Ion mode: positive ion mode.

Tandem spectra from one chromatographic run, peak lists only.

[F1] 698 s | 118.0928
90.948	50
92.046	38
94.959	31
96.981	45
97.990	38
99.947	50
105.047	64
106.043	100
108.915	57
112.046	74
115.963	50
116.055	60

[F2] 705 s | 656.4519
140.070	12
163.016	12
167.065	12
186.109	13
187.111	13
217.119	12
228.146	13
250.134	12
267.136	12
285.118	14
303.119	30
429.859	12
433.883	13
434.780	12
456.272	13
463.036	12
465.166	14
473.277	13
486.240	12
488.467	12
494.089	12
494.940	12
503.841	12
511.997	14
519.733	13
539.816	14
552.358	13
553.343	21
557.382	13
558.611	16
612.414	100
613.427	27
614.421	15
628.007	12
631.014	13
656.453	15

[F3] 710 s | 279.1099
90.946	16
101.947	9
125.961	9
133.007	11
135.954	12
136.953	36
141.075	10
149.023	66
153.071	16
153.953	30
161.003	11
173.051	35
174.022	9
176.983	100
177.004	15
177.980	12
178.999	57
180.090	10
180.947	9
183.034	12
185.952	9
195.016	15
197.010	15
201.036	19
201.064	24
202.051	12
203.002	41
204.989	10
219.058	49
236.035	17
237.019	9
238.896	10
239.986	10
245.882	11
255.905	9
262.066	10

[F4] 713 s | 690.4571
143.032	5
168.059	8
183.083	22
183.100	3
184.091	8
201.092	100
201.122	5
201.131	6
202.095	8
203.089	3
628.417	14
629.410	5
629.417	6
646.439	9
690.462	11

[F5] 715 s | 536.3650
86.096	10
124.999	7
184.074	100
184.091	12
184.108	3
518.325	39
519.326	15

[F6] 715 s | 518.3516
95.084	18
119.071	20
122.095	18
124.996	20
138.079	19
161.122	19
184.071	35
185.002	21
194.998	18
196.084	22
203.874	20
222.087	23
224.113	19
224.881	18
235.001	18
276.994	22
277.871	18
295.707	21
332.849	22
335.255	100
335.269	32
356.913	20
359.703	19
379.786	20
388.803	20
389.978	19
407.805	20
416.829	22
431.116	20
434.776	20
445.273	24
463.224	19
467.073	21
475.929	20
479.127	22
488.169	20

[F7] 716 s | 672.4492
99.078	3
118.086	21
119.092	3
159.079	5
170.124	3
194.146	3
202.104	8
235.140	4
238.901	3
239.185	3
302.104	3
360.307	4
371.806	3
375.021	3
378.182	3
390.834	3
422.143	4
441.769	3
470.243	6
534.303	3
570.907	3
574.064	4
578.380	4
595.372	6
610.399	23
610.478	7
611.401	16
611.424	7
612.406	7
628.410	100
628.468	14
629.425	26
629.478	6
630.429	7
632.487	3
672.445	6

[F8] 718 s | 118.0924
74.991	33
85.954	35
86.989	13
98.897	35
98.955	31
105.037	100
108.043	41
113.965	41

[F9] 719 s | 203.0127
84.960	100
88.953	24
89.950	24
100.966	24
102.067	19
102.949	42
103.967	29
113.999	18
115.981	21
116.969	18
117.959	18
119.958	24
125.959	22
126.076	24
129.973	19
131.974	23
132.964	23
132.978	22
132.994	18
133.974	56
135.970	21
136.991	21
138.050	25
146.965	18
146.976	22
148.965	35
148.989	19
150.987	41
158.103	23
159.968	29
161.007	19
163.981	24
176.033	23
180.976	19
182.009	34
184.962	24

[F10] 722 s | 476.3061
84.098	18
84.962	17
140.066	28
143.114	21
156.044	19
168.137	17
174.992	18
184.070	30
185.938	16
218.963	16
226.883	21
240.908	29
261.220	34
267.079	17
272.993	18
292.091	17
297.817	18
297.838	19
301.911	24
310.913	18
312.938	16
334.899	18
335.263	100
336.256	22
344.963	20
352.904	17
357.943	16
379.454	17
399.155	17
409.851	16
426.751	16
432.131	21
433.045	19
453.829	20
474.184	17
474.321	27

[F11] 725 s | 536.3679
86.095	4
104.106	21
125.000	6
184.073	89
518.323	100
518.364	5
518.406	5
519.325	22
519.374	3
520.325	4
534.346	4

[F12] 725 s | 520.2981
93.070	22
98.985	5
106.051	18
143.068	5
160.119	4
162.138	5
173.034	5
184.081	7
191.040	5
194.078	5
210.027	5
214.116	5
231.134	6
233.055	5
243.218	7
260.052	6
261.220	20
262.840	4
315.891	4
335.259	100
335.319	5
336.259	14
336.286	5
341.215	5
343.050	4
348.254	7
369.330	5
384.070	4
394.812	5
415.210	14
415.230	14
416.230	6
434.891	4
455.781	5
502.262	6
518.307	6

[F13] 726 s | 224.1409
79.069	6
89.038	6
91.053	20
91.081	8
93.069	57
94.075	5
103.054	11
103.097	6
117.987	6
119.051	12
119.951	5
121.066	52
122.067	11
132.957	7
133.971	7
140.968	7
148.963	6
149.026	10
149.996	5
155.057	5
163.044	9
165.056	100
166.054	19
166.062	15
169.040	5
170.136	8
171.976	5
174.984	6
175.960	6
178.955	7
200.980	6
201.975	6
203.940	5
204.936	6
222.113	8
222.137	6

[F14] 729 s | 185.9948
100.969	17
102.958	15
110.096	23
112.951	22
113.962	25
115.964	49
116.970	41
117.981	19
118.056	9
118.942	16
118.967	19
119.976	17
122.908	24
122.957	8
131.972	14
132.966	39
133.111	11
133.955	16
133.975	41
134.965	43
139.987	15
148.963	100
149.992	22
150.952	75
153.955	24
157.000	14
162.983	23
163.041	21
165.041	13
171.976	21
181.974	17

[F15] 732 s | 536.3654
86.098	13
104.107	18
104.122	5
105.112	4
125.001	6
184.072	100
185.078	8
351.256	5
518.321	83
518.390	4
519.326	24
519.367	3
520.329	5
520.336	7
520.341	4
534.316	24

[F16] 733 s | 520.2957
88.041	15
106.044	9
141.055	6
147.043	6
177.170	6
179.035	6
184.070	17
184.082	6
185.135	6
185.944	6
201.096	8
243.232	6
251.274	6
261.219	22
261.236	7
269.154	6
334.876	6
335.256	100
335.273	22
335.287	10
335.301	9
336.267	17
348.252	17
363.724	7
366.831	6
392.822	6
415.226	8
416.221	15
436.790	6
450.298	6
458.321	10
465.269	6
476.332	33
476.354	9
477.050	6
477.336	20

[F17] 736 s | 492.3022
86.097	26
116.993	27
131.976	26
158.060	26
174.901	25
190.111	24
194.964	34
206.097	25
215.042	27
239.185	26
242.056	32
245.968	24
250.956	24
261.222	25
281.034	26
283.817	26
295.236	24
297.957	26
320.871	26
322.975	26
324.082	26
327.825	30
328.134	26
356.872	26
374.811	31
374.858	26
380.096	26
387.895	25
388.815	25
397.753	26
412.931	26
425.880	50
431.220	100
433.803	25
449.213	24
449.230	26

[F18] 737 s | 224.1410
84.961	11
85.941	5
87.045	5
91.055	29
91.065	11
93.070	42
95.053	8
109.088	4
109.101	5
114.956	7
118.950	4
121.064	23
122.068	6
123.044	5
130.960	6
135.043	4
138.998	5
139.126	4
149.032	5
155.973	5
163.035	5
165.054	100
165.069	26
176.059	4
176.084	6
177.959	9
179.954	5
184.958	6
187.965	6
197.916	4
197.927	4
200.939	5
203.940	5
209.017	6
210.103	5
213.984	5

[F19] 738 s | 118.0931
88.044	91
105.039	100
116.118	22

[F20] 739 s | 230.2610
81.071	54
95.083	62
102.952	59
102.974	67
106.073	62
109.099	74
109.118	59
116.972	69
118.960	72
119.056	87
128.949	64
132.957	64
133.985	100
135.029	77
141.005	72
143.051	59
145.023	85
148.950	62
156.885	59
156.988	85
163.977	56
168.119	56
187.123	54
187.966	74
188.914	100
188.977	79
190.926	69
192.924	82
200.867	51
207.034	72
209.892	62
212.229	85
214.015	62
226.899	62
228.164	59
228.268	56

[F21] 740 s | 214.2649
83.945	69
84.082	81
94.898	78
100.967	87
102.949	66
115.921	37
115.961	56
117.066	100
119.954	69
142.969	87
151.941	62
158.976	78
166.095	87
171.982	31
174.058	78
174.903	44
174.954	69
174.986	56
175.221	44
180.941	75
186.088	69
188.002	78
188.992	94
190.920	37
190.988	50
195.981	81
197.086	81

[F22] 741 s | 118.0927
78.929	29
83.957	29
87.009	49
89.939	42
90.870	39
105.039	100
107.979	21
114.094	18

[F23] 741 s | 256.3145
98.894	16
110.057	17
117.954	19
123.025	17
128.059	17
132.993	20
137.978	23
144.182	19
145.172	17
145.185	19
154.081	17
159.970	19
162.128	17
165.988	19
167.971	20
174.986	33
176.982	100
177.072	20
181.058	17
189.008	22
210.918	21
211.011	21
214.829	19
220.050	19
222.091	22
231.914	21
232.002	22
232.994	19
233.905	63
234.903	22
238.201	17
246.922	19
248.783	20
251.907	49
251.929	19
253.906	29

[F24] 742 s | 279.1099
118.942	24
121.058	17
123.000	16
131.000	15
131.971	15
134.973	21
135.945	23
136.948	16
141.960	15
147.034	16
149.022	100
153.955	44
154.077	15
158.978	17
159.968	16
167.087	16
171.008	17
171.036	21
172.043	22
172.907	17
174.006	16
176.984	57
177.040	16
177.989	22
178.998	46
183.091	16
190.056	16
197.007	17
201.045	65
204.999	23
205.013	38
218.024	16
218.866	18
219.054	60
219.083	16
225.895	16

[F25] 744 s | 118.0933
83.932	46
86.097	83
92.951	80
102.058	91
108.037	100
108.957	83
113.962	51

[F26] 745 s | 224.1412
77.039	5
91.053	29
93.070	45
95.051	11
118.080	5
119.050	14
120.060	6
121.028	10
121.067	26
145.062	7
148.957	5
149.019	62
149.040	14
150.029	12
155.975	6
162.093	7
163.016	6
163.041	9
163.211	5
164.064	11
165.053	100
165.079	15
166.056	22
166.087	7
167.045	6
168.040	6
177.986	8
178.980	5
179.025	6
195.035	5
199.983	5
202.927	6
205.076	7
209.008	6
209.081	5
222.103	10

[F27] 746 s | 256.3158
106.077	40
114.984	31
118.969	39
132.957	32
133.005	33
139.106	33
144.171	62
156.973	31
158.975	100
159.970	32
163.148	62
174.986	86
176.987	49
177.107	38
180.153	31
181.155	37
184.941	33
197.108	33
208.166	37
209.167	37
216.873	33
219.020	30
221.014	33
225.867	39
225.892	39
226.180	67
226.210	31
227.189	34
233.908	74
233.930	30
234.003	36
239.237	30
240.952	32
244.913	49
249.861	30
251.908	84

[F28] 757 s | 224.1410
89.040	10
91.054	100
92.049	10
93.071	72
94.074	46
95.052	10
105.035	10
114.957	19
119.056	10
121.066	24
121.082	10
122.063	21
122.071	17
135.032	10
140.993	19
141.125	9
141.962	11
142.995	8
148.959	9
159.944	16
159.981	10
161.970	17
161.984	9
163.041	10
164.126	10
165.053	71
165.064	14
165.101	20
167.058	21
176.985	10
178.961	9
183.974	10
195.974	10
200.984	9
206.950	10
222.184	20

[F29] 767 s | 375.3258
95.943	58
152.043	73
160.951	56
166.002	58
180.094	65
193.008	58
194.102	85
197.080	71
205.102	58
207.876	56
225.876	56
226.899	58
230.885	62
234.141	62
235.154	62
250.944	100
251.189	73
259.187	56
261.163	62
262.912	75
275.802	81
276.915	67
280.867	58
294.968	71
296.869	58
315.249	60
316.852	56
323.880	58
323.996	60
326.202	79
329.157	79
338.652	69
342.202	56
356.314	75
369.860	69
370.921	71

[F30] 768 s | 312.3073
80.047	22
84.079	18
86.058	18
105.071	44
111.050	21
116.015	24
116.981	29
120.006	19
149.021	39
169.060	24
170.010	19
176.027	18
178.082	21
179.021	18
185.096	100
185.124	21
199.137	20
204.890	20
211.145	22
213.019	18
222.893	17
229.086	84
230.092	56
231.888	18
233.893	22
247.970	17
250.134	17
250.978	19
251.180	55
265.933	38
272.927	17
272.975	18
294.276	38
306.229	33
308.862	17
309.223	30
